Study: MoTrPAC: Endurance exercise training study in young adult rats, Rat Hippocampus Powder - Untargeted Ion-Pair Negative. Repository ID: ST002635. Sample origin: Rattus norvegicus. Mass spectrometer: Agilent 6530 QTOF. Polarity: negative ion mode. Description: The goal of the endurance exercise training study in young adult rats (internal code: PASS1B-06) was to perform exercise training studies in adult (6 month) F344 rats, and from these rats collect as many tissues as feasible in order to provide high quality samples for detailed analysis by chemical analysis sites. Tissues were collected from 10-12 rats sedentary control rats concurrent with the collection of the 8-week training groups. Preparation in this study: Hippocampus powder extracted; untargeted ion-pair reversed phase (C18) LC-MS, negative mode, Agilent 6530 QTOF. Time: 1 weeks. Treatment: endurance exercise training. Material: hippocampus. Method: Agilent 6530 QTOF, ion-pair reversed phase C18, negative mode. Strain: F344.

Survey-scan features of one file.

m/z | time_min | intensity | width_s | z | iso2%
748.937 | 6.74 | 1.1e3 | 8 | - | -
552.983 | 6.75 | 4.8e3 | 9 | - | -
656.974 | 6.75 | 4.3e3 | 9 | - | -
918.992 | 6.75 | 4.0e3 | 7 | - | -
574.966 | 6.75 | 2.2e3 | 7 | - | -
650.958 | 6.75 | 2.1e3 | 9 | - | -
477.015 | 6.75 | 2.1e3 | 9 | - | -
1075.039 | 6.75 | 2.0e3 | 9 | - | -
672.941 | 6.75 | 1.9e3 | 10 | - | -
570.281 | 6.75 | 1.6e3 | 7 | - | -
398.941 | 6.75 | 1.3e3 | 8 | - | -
1132.970 | 6.75 | 1.3e3 | 8 | - | -
666.059 | 6.75 | 1.2e3 | 7 | - | -
764.949 | 6.75 | 1.2e3 | 5 | - | -
592.935 | 6.75 | 1.1e3 | 6 | - | -
534.186 | 6.75 | 1.1e3 | 7 | - | -
746.979 | 6.77 | 3.8e3 | 8 | 1 | -
752.995 | 6.77 | 3.1e3 | 9 | 1 | -
386.985 | 6.77 | 2.8e3 | 6 | - | -
1119.002 | 6.77 | 2.5e3 | 7 | - | -
940.976 | 6.77 | 2.5e3 | 8 | 1 | -
1051.948 | 6.77 | 2.0e3 | 18 | 1 | -
471.000 | 6.77 | 1.9e3 | 8 | - | -
1044.968 | 6.77 | 1.7e3 | 8 | - | -
350.979 | 6.77 | 1.6e3 | 8 | - | -
268.983 | 6.77 | 1.5e3 | 8 | - | -
872.953 | 6.77 | 1.4e3 | 9 | - | -
768.958 | 6.77 | 1.3e3 | 7 | - | -
664.993 | 6.77 | 1.2e3 | 8 | - | -
850.970 | 6.79 | 3.5e3 | 9 | - | -
866.938 | 6.79 | 1.7e3 | 9 | - | -
946.991 | 6.79 | 1.6e3 | 9 | - | -
560.000 | 6.79 | 1.3e3 | 8 | - | -
1076.040 | 6.80 | 1.8e3 | 3 | - | -
485.013 | 6.80 | 1.6e3 | 7 | - | -
1173.164 | 6.82 | 4.4e3 | 4 | 1 | -
792.042 | 6.82 | 3.9e3 | 4 | - | -
770.060 | 6.82 | 3.5e3 | 3 | 1 | -
688.052 | 6.82 | 3.2e3 | 4 | - | -
1195.145 | 6.82 | 3.0e3 | 3 | - | -
986.037 | 6.82 | 2.2e3 | 5 | - | -
588.089 | 6.82 | 2.1e3 | 5 | - | -
620.031 | 6.82 | 2.1e3 | 4 | - | -
882.046 | 6.82 | 1.9e3 | 4 | - | -
786.027 | 6.82 | 1.7e3 | 4 | - | -
103.041 | 6.82 | 1.5e3 | 5 | - | -
905.132 | 6.84 | 4.9e3 | 5 | 1 | -
995.135 | 6.84 | 4.8e3 | 4 | 1 | -
1017.117 | 6.84 | 4.7e3 | 4 | - | -
841.093 | 6.84 | 3.6e3 | 7 | - | -
1130.204 | 6.84 | 3.1e3 | 7 | 1 | -
1170.161 | 6.84 | 3.1e3 | 8 | - | -
1159.204 | 6.84 | 2.3e3 | 3 | 1 | -
895.171 | 6.84 | 2.0e3 | 8 | - | -
691.062 | 6.84 | 2.0e3 | 7 | - | -
1192.143 | 6.84 | 1.9e3 | 9 | - | -
843.090 | 6.84 | 1.8e3 | 4 | - | -
679.106 | 6.84 | 1.7e3 | 8 | - | -
1154.190 | 6.84 | 1.6e3 | 7 | - | -
448.071 | 6.84 | 1.6e3 | 6 | - | -
1084.166 | 6.84 | 1.4e3 | 4 | - | -
434.056 | 6.84 | 1.0e3 | 5 | - | -
1062.184 | 6.85 | 4.8e3 | 11 | 1 | 26
749.087 | 6.85 | 3.8e3 | 12 | 1 | -
1000.142 | 6.85 | 3.2e3 | 12 | - | -
1114.236 | 6.85 | 2.9e3 | 7 | - | -
986.189 | 6.85 | 2.8e3 | 12 | 1 | -
666.074 | 6.85 | 2.1e3 | 11 | - | -
1092.255 | 6.85 | 2.0e3 | 6 | 2 | -
1172.163 | 6.85 | 2.0e3 | 8 | - | -
1116.234 | 6.85 | 1.9e3 | 5 | - | -
1189.760 | 6.85 | 1.9e3 | 8 | - | -
508.100 | 6.85 | 1.6e3 | 8 | - | -
1103.248 | 6.85 | 1.5e3 | 5 | 2 | -
1148.179 | 6.85 | 1.5e3 | 4 | - | -
1096.123 | 6.85 | 1.5e3 | 12 | - | -
1178.759 | 6.85 | 1.4e3 | 6 | - | -
1150.173 | 6.85 | 1.2e3 | 4 | - | -
785.171 | 6.85 | 1.1e3 | 4 | - | -
943.228 | 6.87 | 4.2e3 | 9 | 1 | -
734.122 | 6.87 | 3.7e3 | 11 | - | -
1122.771 | 6.87 | 3.4e3 | 7 | 2 | -
1084.776 | 6.87 | 2.7e3 | 8 | 2 | -
1181.771 | 6.87 | 2.1e3 | 5 | 2 | -
1152.740 | 6.87 | 1.9e3 | 4 | - | -
1183.270 | 6.87 | 1.9e3 | 5 | - | -
743.041 | 6.87 | 1.6e3 | 7 | - | -
738.040 | 6.87 | 1.6e3 | 7 | - | -
1104.750 | 6.87 | 1.5e3 | 4 | - | -
1096.270 | 6.87 | 1.5e3 | 5 | 2 | -
1042.202 | 6.87 | 1.4e3 | 4 | - | -
228.098 | 6.87 | 1.4e3 | 9 | - | -
1066.233 | 6.87 | 1.2e3 | 5 | - | -
1094.254 | 6.87 | 1.1e3 | 6 | - | -
735.055 | 6.87 | 1.1e3 | 5 | - | -
1170.783 | 6.89 | 4.4e3 | 6 | 2 | -
1040.201 | 6.89 | 3.5e3 | 9 | - | -
143.047 | 6.89 | 2.9e3 | 9 | - | -
1134.263 | 6.89 | 2.4e3 | 8 | 2 | -
740.041 | 6.89 | 1.9e3 | 10 | - | -
481.094 | 6.89 | 1.5e3 | 12 | - | -
739.040 | 6.89 | 1.3e3 | 7 | - | -
1144.751 | 6.89 | 1.3e3 | 6 | 2 | -
498.104 | 6.90 | 3.9e3 | 6 | 1 | -
1133.765 | 6.90 | 3.6e3 | 4 | 1 | -
191.020 | 6.90 | 3.3e3 | 7 | - | -
920.244 | 6.90 | 3.1e3 | 6 | 1 | 32
288.066 | 6.90 | 2.8e3 | 10 | - | -
254.079 | 6.90 | 2.4e3 | 9 | - | -
1152.256 | 6.90 | 1.9e3 | 6 | - | -
1018.222 | 6.90 | 1.5e3 | 6 | 1 | -
1073.786 | 6.92 | 4.9e3 | 6 | 2 | -
998.146 | 6.92 | 4.6e3 | 11 | 1 | -
476.076 | 6.92 | 4.0e3 | 14 | - | -
670.080 | 6.92 | 3.3e3 | 13 | - | -
325.992 | 6.92 | 2.9e3 | 11 | - | -
1037.198 | 6.92 | 2.7e3 | 10 | 1 | -
612.064 | 6.92 | 2.6e3 | 9 | - | -
735.118 | 6.92 | 2.6e3 | 10 | - | -
1142.268 | 6.92 | 2.4e3 | 4 | - | -
300.049 | 6.92 | 2.2e3 | 8 | - | -
1129.780 | 6.92 | 2.0e3 | 4 | 1 | -
741.041 | 6.92 | 2.0e3 | 8 | - | -
667.083 | 6.92 | 2.0e3 | 8 | - | -
128.036 | 6.92 | 1.9e3 | 11 | - | -
160.007 | 6.92 | 1.6e3 | 9 | - | -
1190.755 | 6.92 | 1.6e3 | 8 | - | -
711.140 | 6.92 | 1.5e3 | 5 | - | -
1036.219 | 6.92 | 1.3e3 | 7 | - | -
495.084 | 6.92 | 1.0e3 | 9 | - | -
941.130 | 6.94 | 3.7e3 | 8 | 1 | -
653.116 | 6.94 | 3.0e3 | 9 | - | -
1054.217 | 6.94 | 2.4e3 | 6 | - | -
473.989 | 6.94 | 2.2e3 | 8 | - | -
1140.773 | 6.94 | 2.0e3 | 5 | 1 | 64
129.021 | 6.94 | 1.7e3 | 7 | - | -
1041.206 | 6.94 | 1.5e3 | 9 | - | -
338.067 | 6.94 | 1.3e3 | 13 | - | -
553.044 | 6.94 | 1.2e3 | 7 | - | -
1196.769 | 6.94 | 1.2e3 | 5 | - | -
1092.167 | 6.95 | 2.9e3 | 8 | - | -
1188.191 | 6.95 | 2.5e3 | 5 | - | -
1070.181 | 6.95 | 2.4e3 | 7 | - | -
936.198 | 6.95 | 2.2e3 | 7 | 1 | -
667.129 | 6.95 | 2.1e3 | 7 | - | -
585.982 | 6.95 | 2.0e3 | 6 | - | -
1114.149 | 6.95 | 1.5e3 | 5 | - | -
957.096 | 6.95 | 1.3e3 | 7 | - | -
805.142 | 6.95 | 1.3e3 | 9 | - | -
693.058 | 6.95 | 1.1e3 | 14 | - | -
475.985 | 6.95 | 1.0e3 | 5 | - | -
755.102 | 6.97 | 4.0e3 | 12 | 1 | 21
785.084 | 6.97 | 4.0e3 | 7 | - | -
1098.181 | 6.97 | 3.9e3 | 8 | 1 | 38
680.001 | 6.97 | 3.0e3 | 6 | - | -
753.182 | 6.97 | 2.7e3 | 9 | - | -
875.089 | 6.97 | 2.5e3 | 7 | - | -
595.204 | 6.97 | 2.4e3 | 6 | - | -
611.145 | 6.97 | 2.2e3 | 15 | - | -
1132.124 | 6.97 | 1.9e3 | 8 | 1 | 66
1196.159 | 6.97 | 1.7e3 | 9 | - | -
361.997 | 6.97 | 1.5e3 | 13 | - | -
621.149 | 6.97 | 1.5e3 | 11 | - | -
719.954 | 6.97 | 1.5e3 | 7 | - | -
979.084 | 6.97 | 1.5e3 | 8 | - | -
1110.141 | 6.97 | 1.5e3 | 7 | - | -
618.188 | 6.97 | 1.3e3 | 4 | - | -
557.301 | 6.97 | 1.2e3 | 7 | - | -
568.010 | 6.99 | 4.5e3 | 8 | 1 | -
456.018 | 6.99 | 4.5e3 | 9 | - | -
903.092 | 6.99 | 4.4e3 | 7 | 1 | -
1031.990 | 6.99 | 4.2e3 | 12 | 1 | -
538.026 | 6.99 | 2.9e3 | 10 | - | -
865.161 | 6.99 | 2.8e3 | 5 | - | -
288.120 | 6.99 | 2.8e3 | 8 | - | -
1001.073 | 6.99 | 2.8e3 | 6 | - | -
589.993 | 6.99 | 2.6e3 | 9 | - | -
448.112 | 6.99 | 2.4e3 | 10 | - | -
861.076 | 6.99 | 2.3e3 | 6 | - | -
1031.051 | 6.99 | 2.2e3 | 5 | - | -
629.115 | 6.99 | 2.2e3 | 7 | - | -
1009.067 | 6.99 | 1.9e3 | 7 | - | -
1059.181 | 6.99 | 1.9e3 | 10 | - | -
1143.042 | 6.99 | 1.8e3 | 5 | - | -
316.099 | 6.99 | 1.7e3 | 7 | - | -
889.080 | 6.99 | 1.7e3 | 5 | - | -
634.048 | 6.99 | 1.5e3 | 9 | - | -
995.054 | 6.99 | 1.4e3 | 6 | - | -
803.056 | 6.99 | 1.4e3 | 7 | - | -
937.031 | 6.99 | 1.4e3 | 6 | - | -
498.057 | 6.99 | 1.2e3 | 8 | - | -
915.046 | 6.99 | 1.2e3 | 6 | - | -
805.047 | 6.99 | 1.2e3 | 11 | - | -
807.064 | 6.99 | 1.1e3 | 7 | - | -
963.112 | 6.99 | 1.1e3 | 8 | - | -
110.986 | 7.00 | 3.9e3 | 16 | - | -
1015.087 | 7.00 | 3.7e3 | 6 | - | -
701.986 | 7.00 | 2.6e3 | 6 | - | -
730.113 | 7.00 | 2.5e3 | 13 | - | -
813.974 | 7.00 | 2.4e3 | 7 | - | -
805.981 | 7.00 | 2.1e3 | 7 | - | -
672.004 | 7.00 | 2.0e3 | 9 | - | -
708.001 | 7.00 | 1.9e3 | 9 | - | -
947.951 | 7.00 | 1.9e3 | 6 | - | -
484.911 | 7.00 | 1.9e3 | 8 | - | -
791.099 | 7.00 | 1.9e3 | 8 | - | -
919.059 | 7.00 | 1.6e3 | 5 | - | -
746.040 | 7.00 | 1.5e3 | 9 | - | -
880.020 | 7.00 | 1.4e3 | 4 | - | -
835.960 | 7.00 | 1.3e3 | 5 | - | -
304.981 | 7.00 | 1.2e3 | 7 | - | -
853.078 | 7.00 | 1.2e3 | 8 | - | -
1149.071 | 7.00 | 1.2e3 | 6 | - | -
1165.026 | 7.00 | 1.2e3 | 4 | - | -
558.079 | 7.02 | 4.5e3 | 7 | - | -
244.960 | 7.02 | 3.3e3 | 8 | - | -
490.928 | 7.02 | 3.2e3 | 5 | - | -
819.997 | 7.02 | 2.9e3 | 6 | - | -
356.953 | 7.02 | 2.1e3 | 8 | - | -
560.010 | 7.02 | 2.0e3 | 10 | - | -
799.960 | 7.02 | 1.9e3 | 6 | - | -
933.934 | 7.02 | 1.4e3 | 8 | - | -
692.056 | 7.02 | 1.4e3 | 8 | - | -
1037.070 | 7.02 | 1.4e3 | 5 | - | -
1129.027 | 7.02 | 1.3e3 | 5 | - | -
1135.044 | 7.02 | 1.3e3 | 6 | - | -
841.976 | 7.02 | 1.2e3 | 6 | - | -
416.976 | 7.02 | 1.1e3 | 9 | - | -
687.968 | 7.02 | 1.1e3 | 6 | - | -
953.974 | 7.02 | 1.1e3 | 6 | - | -
1017.036 | 7.02 | 1.1e3 | 5 | - | -
969.932 | 7.02 | 1.0e3 | 6 | - | -
438.956 | 7.02 | 1.0e3 | 7 | - | -
723.967 | 7.02 | 1.0e3 | 8 | - | -
210.911 | 7.04 | 2.9e3 | 15 | - | -
506.893 | 7.04 | 2.0e3 | 7 | - | -
596.009 | 7.04 | 1.8e3 | 7 | - | -
96.970 | 7.04 | 1.8e3 | 15 | - | -
624.905 | 7.04 | 1.5e3 | 8 | - | -
608.960 | 7.04 | 1.5e3 | 6 | - | -
693.986 | 7.04 | 1.4e3 | 6 | - | -
596.903 | 7.04 | 1.4e3 | 6 | - | -
917.980 | 7.04 | 1.3e3 | 6 | - | -
222.979 | 7.04 | 1.3e3 | 6 | - | -
938.025 | 7.04 | 1.2e3 | 5 | - | -
602.932 | 7.04 | 1.2e3 | 6 | - | -
665.985 | 7.04 | 1.2e3 | 7 | - | -
827.962 | 7.04 | 1.0e3 | 5 | - | -
378.936 | 7.05 | 2.0e3 | 9 | - | -
512.912 | 7.05 | 1.7e3 | 9 | - | -
618.885 | 7.05 | 1.1e3 | 9 | - | -
341.005 | 7.07 | 1.9e3 | 9 | - | -
362.988 | 7.07 | 1.8e3 | 10 | - | -
1037.934 | 7.07 | 1.5e3 | 10 | 1 | -
474.980 | 7.07 | 1.4e3 | 5 | - | -
550.110 | 7.07 | 1.2e3 | 6 | - | -
364.919 | 7.07 | 1.1e3 | 5 | - | -
59.015 | 7.09 | 2.1e3 | 6 | - | -
496.964 | 7.09 | 2.0e3 | 5 | - | -
372.957 | 7.09 | 1.1e3 | 10 | - | -
423.001 | 7.10 | 1.3e3 | 6 | - | -
498.893 | 7.10 | 1.3e3 | 6 | - | -
672.259 | 7.12 | 2.3e3 | 6 | 1 | -
991.167 | 7.14 | 2.5e3 | 4 | - | -
686.157 | 7.14 | 1.9e3 | 7 | - | -
916.035 | 7.14 | 1.4e3 | 8 | - | -
1048.073 | 7.14 | 1.3e3 | 4 | - | -
1064.037 | 7.14 | 1.1e3 | 5 | - | -
1010.210 | 7.15 | 3.0e3 | 6 | 1 | -
328.937 | 7.15 | 2.9e3 | 7 | 1 | -
914.101 | 7.15 | 2.8e3 | 8 | 1 | -
818.058 | 7.15 | 2.4e3 | 9 | - | -
856.100 | 7.15 | 2.3e3 | 10 | - | -
347.103 | 7.15 | 2.3e3 | 8 | - | -
459.030 | 7.15 | 2.1e3 | 8 | - | -
930.057 | 7.15 | 2.0e3 | 7 | - | -
783.062 | 7.15 | 1.7e3 | 12 | - | -
178.885 | 7.15 | 1.7e3 | 19 | - | -
178.019 | 7.15 | 1.3e3 | 5 | - | -
908.077 | 7.15 | 1.2e3 | 8 | - | -
906.136 | 7.17 | 3.9e3 | 7 | 1 | -
894.050 | 7.17 | 2.3e3 | 9 | - | -
1086.135 | 7.17 | 1.8e3 | 5 | 1 | -
880.034 | 7.17 | 1.5e3 | 11 | - | -
1082.622 | 7.17 | 1.2e3 | 7 | - | -
319.045 | 7.17 | 1.1e3 | 11 | - | -
401.026 | 7.17 | 1.1e3 | 9 | - | -
963.157 | 7.19 | 4.9e3 | 9 | 1 | -
612.069 | 7.19 | 3.2e3 | 9 | 2 | -
700.074 | 7.19 | 2.2e3 | 9 | 1 | -
722.058 | 7.19 | 1.9e3 | 9 | - | -
652.045 | 7.19 | 1.5e3 | 9 | - | -
1071.629 | 7.19 | 1.1e3 | 8 | - | -
1147.697 | 7.19 | 1.0e3 | 7 | - | -
576.030 | 7.20 | 4.1e3 | 9 | 1 | 41
982.150 | 7.20 | 3.0e3 | 8 | - | -
408.012 | 7.20 | 1.6e3 | 6 | - | -
1131.236 | 7.20 | 1.4e3 | 6 | - | -
864.124 | 7.20 | 1.1e3 | 9 | - | -
468.130 | 7.22 | 4.3e3 | 8 | 1 | -
601.078 | 7.22 | 3.5e3 | 7 | - | -
655.996 | 7.22 | 1.5e3 | 11 | - | -
809.154 | 7.22 | 1.4e3 | 10 | - | -
902.090 | 7.22 | 1.2e3 | 10 | - | -
698.078 | 7.24 | 4.0e3 | 9 | 1 | -
638.024 | 7.24 | 3.9e3 | 10 | 1 | -
1015.639 | 7.24 | 3.8e3 | 9 | 2 | -
1012.632 | 7.24 | 3.0e3 | 8 | 2 | -
954.613 | 7.24 | 2.5e3 | 8 | 2 | -
952.139 | 7.24 | 2.4e3 | 9 | - | -
820.089 | 7.24 | 2.1e3 | 8 | 1 | -
1064.625 | 7.24 | 2.0e3 | 9 | 2 | -
842.074 | 7.24 | 1.4e3 | 9 | - | -
826.105 | 7.24 | 1.3e3 | 8 | - | -
601.579 | 7.24 | 1.2e3 | 9 | - | -
730.089 | 7.24 | 1.1e3 | 9 | - | -
657.991 | 7.24 | 1.1e3 | 7 | - | -
726.042 | 7.25 | 2.5e3 | 11 | 1 | -
804.043 | 7.25 | 1.8e3 | 14 | - | -
766.086 | 7.25 | 1.5e3 | 11 | - | -
778.040 | 7.25 | 1.3e3 | 13 | - | -
800.024 | 7.25 | 1.3e3 | 10 | - | -
965.602 | 7.25 | 1.2e3 | 6 | 2 | -
1023.619 | 7.25 | 1.1e3 | 7 | - | -
798.026 | 7.25 | 1.0e3 | 13 | - | -
802.026 | 7.27 | 1.9e3 | 11 | - | -
674.336 | 7.27 | 1.6e3 | 5 | - | -
829.079 | 7.27 | 1.1e3 | 9 | - | -
289.033 | 7.27 | 1.0e3 | 11 | - | -
322.044 | 7.29 | 4.3e3 | 8 | - | -
603.048 | 7.29 | 1.8e3 | 9 | - | -
61.989 | 7.30 | 4.1e3 | 8 | - | -
1105.108 | 7.30 | 1.9e3 | 6 | 1 | -
508.108 | 7.30 | 1.9e3 | 6 | - | -
1023.100 | 7.30 | 1.8e3 | 7 | 1 | -
983.997 | 7.30 | 1.8e3 | 19 | - | -
1029.112 | 7.30 | 1.8e3 | 6 | - | -
1064.068 | 7.30 | 1.8e3 | 5 | - | -
358.946 | 7.30 | 1.6e3 | 15 | - | -
566.105 | 7.30 | 1.5e3 | 13 | - | -
1127.096 | 7.30 | 1.3e3 | 9 | 1 | -
420.017 | 7.30 | 1.1e3 | 10 | - | -
259.022 | 7.32 | 2.8e3 | 12 | - | -
519.052 | 7.34 | 3.7e3 | 9 | - | -
645.096 | 7.34 | 3.1e3 | 8 | 1 | -
407.024 | 7.34 | 1.3e3 | 4 | - | -
549.063 | 7.34 | 1.1e3 | 8 | - | -
604.056 | 7.35 | 2.6e3 | 8 | - | -
404.046 | 7.35 | 1.7e3 | 10 | - | -
426.028 | 7.35 | 1.5e3 | 14 | - | -
864.087 | 7.35 | 1.2e3 | 5 | - | -
1033.988 | 7.35 | 1.2e3 | 52 | - | -
602.999 | 7.37 | 1.4e3 | 9 | - | -
173.010 | 7.37 | 1.1e3 | 16 | - | -
508.029 | 7.39 | 1.1e3 | 11 | - | -
502.017 | 7.42 | 1.0e3 | 8 | - | -
276.941 | 7.44 | 1.1e3 | 33 | - | -
119.948 | 7.45 | 1.5e3 | 21 | - | -
116.929 | 7.47 | 3.3e3 | 24 | - | -
630.988 | 7.47 | 1.4e3 | 8 | - | -
598.958 | 7.47 | 1.2e3 | 19 | - | -
489.042 | 7.49 | 2.4e3 | 13 | - | -
511.021 | 7.49 | 2.4e3 | 19 | - | -
497.001 | 7.49 | 1.8e3 | 15 | - | -
552.062 | 7.49 | 1.3e3 | 6 | - | -
682.968 | 7.49 | 1.0e3 | 18 | - | -
229.012 | 7.50 | 4.6e3 | 12 | - | -
490.991 | 7.50 | 1.7e3 | 19 | - | -
606.992 | 7.50 | 1.3e3 | 10 | - | -
643.117 | 7.50 | 1.1e3 | 7 | - | -
536.094 | 7.50 | 1.1e3 | 14 | - | -
914.101 | 7.50 | 1.0e3 | 9 | - | -
103.005 | 7.50 | 1.0e3 | 4 | - | -
459.030 | 7.52 | 3.4e3 | 9 | - | -
601.106 | 7.52 | 1.9e3 | 8 | - | -
1024.011 | 7.52 | 1.5e3 | 8 | - | -
187.981 | 7.52 | 1.1e3 | 8 | - | -
481.011 | 7.54 | 4.1e3 | 8 | - | -
350.109 | 7.54 | 1.8e3 | 8 | - | -
281.082 | 7.54 | 1.5e3 | 8 | - | -
733.012 | 7.54 | 1.4e3 | 9 | - | -
550.112 | 7.54 | 1.4e3 | 8 | - | -
602.109 | 7.54 | 1.3e3 | 9 | - | -
580.127 | 7.54 | 1.3e3 | 6 | - | -
115.921 | 7.54 | 1.3e3 | 28 | - | -
711.030 | 7.54 | 1.2e3 | 9 | - | -
985.008 | 7.54 | 1.0e3 | 8 | - | -
497.007 | 7.55 | 1.8e3 | 8 | 1 | -
87.009 | 7.55 | 1.2e3 | 13 | - | -
538.993 | 7.55 | 1.1e3 | 22 | - | -
524.990 | 7.55 | 1.1e3 | 9 | - | -
117.929 | 7.55 | 1.1e3 | 10 | - | -
518.980 | 7.55 | 1.0e3 | 7 | - | -
1051.947 | 7.57 | 2.1e3 | 29 | - | -
572.990 | 7.57 | 2.1e3 | 16 | 1 | -
600.975 | 7.57 | 1.5e3 | 11 | - | -
408.984 | 7.57 | 1.3e3 | 13 | - | -
654.992 | 7.57 | 1.3e3 | 17 | - | -
171.988 | 7.57 | 1.3e3 | 11 | - | -
565.990 | 7.57 | 1.1e3 | 11 | - | -
